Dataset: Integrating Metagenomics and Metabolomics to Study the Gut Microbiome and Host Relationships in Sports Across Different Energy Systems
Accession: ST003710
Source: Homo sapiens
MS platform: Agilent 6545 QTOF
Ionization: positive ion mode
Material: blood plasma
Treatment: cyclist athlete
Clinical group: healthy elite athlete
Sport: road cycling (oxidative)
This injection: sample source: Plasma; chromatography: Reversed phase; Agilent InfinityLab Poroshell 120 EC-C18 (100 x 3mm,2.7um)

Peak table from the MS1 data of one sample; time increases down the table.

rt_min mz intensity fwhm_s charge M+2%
10.84 478.327 3.0e3 7 - -
10.85 295.227 7.6e3 5 1 -
10.85 409.220 4.5e3 4 - -
10.85 71.941 3.7e3 6 - -
10.85 269.117 3.6e3 5 - -
10.85 277.217 2.9e3 5 - -
10.87 579.293 4.8e3 5 - -
10.89 562.309 8.9e3 5 1 -
10.89 526.293 8.4e3 4 1 -
10.89 361.274 8.1e3 6 - -
10.89 609.230 5.5e3 5 1 43
10.89 385.274 4.1e3 4 - -
10.89 574.260 3.7e3 4 - -
10.89 658.291 3.6e3 5 - -
10.89 362.277 3.6e3 4 - -
10.89 240.100 2.6e3 5 - -
10.89 622.265 2.5e3 5 - -
10.89 200.201 2.5e3 5 - -
10.89 630.296 2.2e3 4 1 37
10.89 166.063 2.2e3 4 - -
10.89 642.246 2.1e3 5 - -
10.89 585.252 2.0e3 5 - -
10.89 674.263 1.3e3 4 - -
10.90 502.329 7.6e3 4 - -
10.90 792.489 4.6e3 6 - -
10.90 1093.589 4.6e3 4 - -
10.90 483.249 4.1e3 4 1 -
10.90 829.319 3.1e3 4 - -
10.90 865.342 2.9e3 5 - -
10.90 687.245 2.5e3 5 1 -
10.90 603.261 2.5e3 4 - -
10.90 1050.656 2.5e3 3 - -
10.90 640.286 2.3e3 5 - -
10.90 588.315 2.2e3 6 - -
10.90 258.111 2.1e3 6 - -
10.90 806.465 2.0e3 4 - -
10.90 242.285 1.9e3 5 - -
10.90 612.233 1.9e3 4 - -
10.90 386.327 1.7e3 6 - -
10.90 807.338 1.4e3 4 - -
10.90 887.328 1.3e3 4 - -
10.92 1025.615 3.8e3 4 - -
10.92 524.295 3.4e3 4 - -
10.92 464.315 3.2e3 4 - -
10.92 1054.571 2.8e3 3 - -
10.92 582.248 2.1e3 4 - -
10.92 536.284 1.9e3 4 - -
10.94 603.293 8.5e3 5 1 15
10.94 590.322 6.7e3 3 - -
10.94 1025.653 4.3e3 4 - -
10.94 804.552 3.4e3 8 - -
10.94 581.243 3.4e3 4 - -
10.94 606.296 2.2e3 4 - -
10.94 571.214 1.6e3 4 - -
10.94 592.280 1.6e3 4 - -
10.94 485.358 1.3e3 12 - -
10.95 582.295 7.1e3 4 1 -
10.95 643.259 4.2e3 5 - -
10.95 633.230 3.3e3 3 - -
10.95 586.309 3.2e3 4 - -
10.95 598.259 1.5e3 4 - -
10.95 121.072 1.5e3 37 - -
10.95 769.593 1.5e3 12 - -
10.95 470.369 1.3e3 4 - -
10.95 339.345 1.2e3 10 - -
10.97 558.421 1.7e3 3 - -
10.97 602.448 1.5e3 4 - -
11.02 397.311 1.7e3 4 - -
11.04 338.342 3.5e3 37 - -
11.04 293.175 3.3e3 4 - -
11.05 409.220 1.6e3 6 - -
11.07 500.275 8.7e3 4 - -
11.07 385.274 6.2e3 4 - -
11.07 460.283 4.8e3 4 - -
11.07 306.280 3.7e3 4 - -
11.07 577.209 2.6e3 4 - -
11.07 133.101 1.9e3 5 - -
11.07 805.555 1.9e3 14 - -
11.07 534.213 1.5e3 4 - -
11.07 122.054 1.3e3 21 - -
11.09 508.341 6.8e3 5 1 -
11.09 704.580 1.3e3 17 - -
11.10 606.298 4.3e3 3 - -
11.10 386.327 2.1e3 4 - -
11.10 503.359 2.0e3 5 - -
11.10 610.307 1.6e3 7 - -
11.10 302.215 1.3e3 9 - -
11.12 548.301 8.9e3 4 2 -
11.12 281.296 6.3e3 4 - -
11.12 790.990 5.6e3 3 2 -
11.12 574.260 5.4e3 5 1 97
11.12 1083.640 4.8e3 5 1 -
11.12 997.628 3.7e3 4 - -
11.12 578.257 2.5e3 5 - -
11.12 1045.625 2.4e3 5 - -
11.12 622.264 1.7e3 7 - -
11.12 263.238 1.4e3 13 - -
11.14 1077.631 9.1e3 4 2 -
11.14 806.463 9.0e3 4 2 -
11.14 258.110 7.2e3 5 - -
11.14 623.440 6.5e3 4 - -
11.14 539.313 5.4e3 4 2 -
11.14 798.979 4.4e3 4 - -
11.14 531.324 4.3e3 5 2 -
11.14 532.322 4.2e3 4 2 -
11.14 865.342 4.2e3 7 1 -
11.14 483.249 3.8e3 8 1 -
11.14 637.420 3.8e3 5 1 -
11.14 591.262 2.9e3 4 - -
11.14 240.101 2.6e3 5 - -
11.14 312.030 2.2e3 4 - -
11.14 1082.641 1.6e3 4 - -
11.15 1090.130 7.6e3 5 2 -
11.15 803.987 7.2e3 5 2 -
11.15 1080.633 5.2e3 4 - -
11.15 818.462 4.4e3 5 2 -
11.15 561.300 3.5e3 5 - -
11.15 560.800 3.0e3 4 - -
11.15 615.263 2.8e3 6 1 -
11.15 802.990 2.1e3 4 - -
11.15 810.979 2.0e3 4 - -
11.15 543.825 2.0e3 4 - -
11.15 572.800 1.3e3 5 - -
11.17 1074.658 8.7e3 5 2 -
11.17 643.257 6.8e3 5 1 -
11.17 558.795 6.1e3 6 - -
11.17 526.329 5.7e3 5 1 -
11.17 815.986 5.2e3 6 2 -
11.17 1087.158 4.9e3 4 - -
11.17 559.801 3.8e3 4 - -
11.17 830.462 3.7e3 4 2 -
11.17 570.795 3.4e3 6 2 -
11.17 600.262 3.1e3 5 1 44
11.17 598.260 2.9e3 5 - -
11.17 815.491 2.5e3 3 - -
11.17 1098.655 2.3e3 4 2 -
11.17 827.984 2.3e3 5 - -
11.17 889.342 2.0e3 4 1 -
11.17 628.293 1.4e3 4 - -
11.17 612.315 1.3e3 5 - -
11.19 586.309 5.2e3 5 1 55
11.19 633.230 3.0e3 4 1 41
11.19 507.249 2.8e3 3 - -
11.19 687.243 2.1e3 9 1 -
11.19 642.247 1.8e3 6 - -
11.20 609.229 4.0e3 5 1 -
11.20 658.291 3.6e3 4 - -
11.20 630.296 2.4e3 4 - -
11.20 677.216 2.1e3 5 - -
11.20 133.064 1.7e3 7 - -
11.20 609.259 1.5e3 7 - -
11.20 625.243 1.5e3 4 - -
11.20 640.287 1.4e3 12 - -
11.20 786.648 1.4e3 7 - -
11.20 711.245 1.3e3 4 - -
11.22 77.039 1.8e3 4 - -
11.23 99.948 4.0e3 12 - -
11.23 90.948 3.0e3 14 - -
11.23 85.944 1.5e3 6 - -
11.23 222.113 1.4e3 9 - -
11.25 242.285 3.9e3 5 - -
11.25 194.118 3.6e3 30 - -
11.25 437.194 1.3e3 8 - -
11.25 113.963 1.3e3 21 - -
11.27 315.196 6.7e3 5 1 -
11.27 133.101 4.0e3 5 - -
11.27 189.091 3.1e3 3 - -
11.27 337.178 2.8e3 4 - -
11.27 116.972 1.8e3 56 - -
11.28 468.346 3.4e3 4 - -
11.28 105.070 1.8e3 17 - -
11.30 478.293 7.7e3 4 1 -
11.30 135.117 1.6e3 10 - -
11.30 186.222 1.6e3 6 - -
11.30 106.992 1.4e3 11 - -
11.30 165.091 1.3e3 8 - -
11.32 562.304 1.8e3 5 - -
11.32 149.060 1.4e3 9 - -
11.33 132.102 1.4e3 5 - -
11.35 530.323 2.0e3 8 - -
11.37 580.292 3.5e3 7 - -
11.37 1090.587 1.8e3 5 - -
11.37 558.296 1.4e3 7 - -
11.38 538.309 8.6e3 7 - -
11.38 240.100 8.0e3 4 - -
11.38 522.797 7.8e3 4 2 -
11.38 770.463 7.2e3 4 1 -
11.38 524.300 6.4e3 4 1 -
11.38 1074.598 6.2e3 5 1 -
11.38 754.991 6.2e3 4 2 -
11.38 258.111 5.8e3 4 - -
11.38 772.966 5.6e3 3 - -
11.38 166.063 5.4e3 5 - -
11.38 1017.640 5.1e3 5 - -
11.38 841.343 4.8e3 5 1 -
11.38 515.314 4.5e3 4 2 -
11.38 1035.638 4.2e3 5 1 -
11.38 598.266 4.2e3 6 1 73
11.38 507.325 4.1e3 5 2 -
11.38 1015.157 4.0e3 4 - -
11.38 613.420 3.8e3 5 - -
11.38 1037.652 3.7e3 4 - -
11.38 566.307 3.1e3 6 1 -
11.38 1068.585 3.1e3 4 - -
11.38 1091.598 2.9e3 5 - -
11.38 564.315 2.8e3 6 - -
11.38 763.485 2.5e3 3 - -
11.38 552.261 2.2e3 5 - -
11.38 591.265 2.2e3 5 - -
11.38 525.801 2.1e3 3 - -
11.38 399.359 2.0e3 5 - -
11.38 782.459 2.0e3 4 - -
11.38 823.331 2.0e3 4 - -
11.38 783.335 2.0e3 4 1 -
11.38 296.296 1.9e3 5 - -
11.38 482.283 1.8e3 6 - -
11.38 256.003 1.6e3 5 - -
11.38 295.195 1.6e3 5 - -
11.38 1093.599 1.5e3 4 - -
11.38 567.263 1.5e3 4 - -
11.38 540.307 1.4e3 7 - -
11.38 592.265 1.4e3 5 - -
11.38 862.434 1.3e3 8 - -
11.40 459.249 6.1e3 6 1 -
11.40 185.103 2.6e3 5 - -
11.40 830.498 2.2e3 6 1 -
11.40 1033.643 2.0e3 4 - -
11.40 593.262 1.7e3 6 - -
11.40 863.322 1.6e3 7 - -
11.40 588.234 1.5e3 7 - -
11.40 830.552 1.3e3 5 - -
11.42 528.308 6.5e3 5 1 -
11.42 585.228 5.1e3 8 1 -
11.42 579.261 3.0e3 6 - -
11.42 618.248 2.9e3 7 - -
11.42 663.245 2.7e3 8 1 -
11.42 578.256 2.1e3 6 - -
11.42 616.285 2.0e3 7 1 -
11.42 475.223 1.3e3 4 - -
11.42 601.245 1.3e3 9 1 -
11.42 230.249 1.2e3 19 - -
11.43 224.128 4.5e3 14 - -
11.43 804.552 4.3e3 10 1 -
11.43 506.360 4.0e3 4 - -
11.43 634.292 2.6e3 7 - -
11.43 806.569 2.5e3 20 - -
11.43 781.555 2.4e3 11 - -
11.43 606.295 2.2e3 7 - -
11.43 653.215 1.7e3 7 - -
11.43 327.078 1.7e3 3 - -
11.43 59.931 1.7e3 10 - -
11.43 412.342 1.6e3 5 - -
11.43 555.293 1.5e3 5 - -
11.43 425.344 1.3e3 5 - -
11.43 643.187 1.3e3 6 - -
11.45 568.338 5.4e3 4 1 -
11.45 149.060 1.4e3 15 - -
11.45 635.244 1.4e3 3 - -
11.45 437.373 1.3e3 5 - -
11.47 338.342 4.5e3 15 1 -
11.47 184.099 2.3e3 4 - -
11.48 592.337 4.5e3 5 1 -
11.48 811.604 1.7e3 18 - -
11.48 835.605 1.4e3 11 - -
11.48 669.272 1.3e3 4 - -
11.48 98.951 1.3e3 5 - -
11.50 75.945 6.8e3 29 - -
11.50 73.945 3.8e3 14 - -
11.50 413.306 1.8e3 4 - -
11.50 451.155 1.6e3 14 - -
11.50 344.353 1.6e3 4 - -
11.50 834.602 1.5e3 37 - -
11.50 388.341 1.3e3 4 - -
11.50 212.238 1.3e3 28 - -
11.52 179.143 3.6e3 4 - -
11.52 119.087 2.2e3 13 - -
11.52 346.009 1.6e3 21 - -
11.52 344.316 1.5e3 6 - -
11.52 795.610 1.5e3 36 - -
11.52 605.309 1.3e3 5 - -
11.52 256.300 1.2e3 11 - -
11.53 239.164 2.6e3 4 - -
11.53 209.154 2.1e3 5 - -
11.56 107.049 2.5e3 9 - -
11.58 436.283 6.2e3 5 - -
11.58 476.275 5.4e3 5 - -
11.58 211.133 5.1e3 5 - -
11.58 191.086 4.0e3 4 - -
11.58 149.023 3.7e3 15 - -
11.60 810.599 2.9e3 21 - -
11.60 282.280 2.5e3 4 - -
11.60 67.998 1.4e3 9 - -
11.61 780.554 4.3e3 15 - -
11.61 809.589 3.2e3 30 - -
11.61 528.309 1.7e3 5 - -
11.63 249.185 6.0e3 4 - -
11.63 1083.567 3.3e3 3 - -
11.63 600.262 1.8e3 10 - -
11.63 193.122 1.3e3 5 - -
11.63 475.223 1.3e3 8 - -
11.65 756.487 9.1e3 8 2 -
11.65 1017.638 6.4e3 8 - -
11.65 754.991 5.8e3 7 2 -
11.65 1091.598 5.0e3 6 - -
11.65 525.801 4.1e3 6 2 -
11.65 897.691 2.9e3 4 - -
11.65 842.346 2.6e3 9 - -
11.65 1048.598 2.6e3 6 1 44
11.65 567.262 2.5e3 8 1 -
11.65 539.312 2.5e3 10 - -
11.65 497.034 2.4e3 8 - -
11.65 769.966 1.9e3 5 - -
11.65 554.258 1.5e3 8 - -
11.66 762.980 6.7e3 6 2 -
11.66 507.325 6.5e3 5 2 -
11.66 166.063 5.0e3 6 - -
11.66 240.100 2.5e3 6 - -
11.66 1017.132 2.5e3 4 - -
11.66 267.647 2.2e3 5 - -
11.66 312.029 2.2e3 7 - -
11.66 237.992 2.0e3 6 - -
11.66 280.080 1.6e3 6 - -
11.66 522.302 1.5e3 5 - -
11.66 521.799 1.3e3 4 - -
11.68 1043.638 7.3e3 4 1 -
11.68 547.403 6.8e3 9 - -
11.68 1010.646 5.6e3 6 2 -
11.68 552.260 4.0e3 7 - -
11.68 1043.133 3.5e3 5 - -
11.68 314.030 3.4e3 7 - -
11.68 450.359 3.4e3 5 - -
11.68 591.263 3.2e3 9 1 49
11.68 256.025 2.0e3 5 - -
11.68 550.260 1.9e3 7 - -
11.68 256.003 1.4e3 5 - -
11.68 1065.645 1.3e3 7 - -
11.70 599.441 7.9e3 6 1 13
11.70 1063.671 4.4e3 4 1 -
11.70 1044.138 3.9e3 5 2 -
11.70 1014.156 3.8e3 5 - -
11.70 1092.601 3.1e3 6 1 70
11.70 366.663 1.9e3 6 - -
11.70 1053.616 1.6e3 5 - -
11.70 795.973 1.6e3 4 - -
11.70 797.475 1.5e3 5 - -
11.70 551.260 1.5e3 4 - -
11.70 1046.636 1.4e3 5 - -
11.70 148.532 1.3e3 5 - -
11.71 459.249 6.8e3 9 1 -
11.71 1035.638 5.7e3 6 1 25
11.71 568.337 5.3e3 8 1 -
11.71 841.343 5.3e3 9 - -
11.71 1074.598 4.2e3 5 1 39
11.71 613.420 3.8e3 8 1 -
11.71 1027.663 3.4e3 4 2 -
11.71 580.292 3.0e3 10 - -
11.71 1042.591 2.7e3 6 - -
11.71 564.316 2.6e3 9 1 67
11.71 765.985 2.0e3 4 - -
11.71 1081.639 2.0e3 6 - -
11.71 781.956 2.0e3 5 - -
11.71 783.454 1.9e3 6 - -
11.71 766.985 1.9e3 3 - -
11.71 1029.120 1.8e3 6 - -
11.71 1039.670 1.8e3 9 - -
11.71 830.497 1.6e3 6 - -
11.71 1031.125 1.4e3 6 - -
11.71 861.431 1.4e3 4 1 -
11.71 780.992 1.3e3 4 2 -
11.73 1017.686 8.6e3 6 - -
11.73 339.290 6.0e3 4 1 -
11.73 598.266 4.8e3 9 1 -
11.73 579.262 3.3e3 4 - -
11.73 540.305 2.9e3 9 - -
11.73 533.787 2.7e3 4 1 -
11.73 341.269 2.3e3 4 - -
11.73 805.317 2.2e3 4 - -
11.73 783.336 1.9e3 9 - -
11.73 402.376 1.3e3 8 - -
11.73 584.310 1.3e3 9 - -
11.73 578.256 1.3e3 12 - -
11.75 585.230 5.1e3 6 1 -
11.75 634.291 4.1e3 6 1 -
11.75 663.244 3.3e3 5 1 -
11.75 618.248 3.2e3 7 1 29
11.75 606.297 3.1e3 6 1 44
11.75 653.215 2.8e3 4 - -
11.75 616.285 2.6e3 4 - -
11.75 601.246 2.4e3 5 - -
11.75 540.366 2.0e3 4 - -
11.76 286.310 4.3e3 6 - -
11.76 643.186 2.2e3 5 - -
11.76 748.542 1.9e3 8 - -
11.76 105.033 1.6e3 7 - -
11.78 534.354 2.6e3 4 - -
11.78 704.515 2.4e3 9 1 -
11.78 87.937 1.5e3 28 - -
11.78 113.964 1.4e3 8 - -
11.78 573.440 1.4e3 6 - -
11.80 1043.705 7.7e3 4 - -
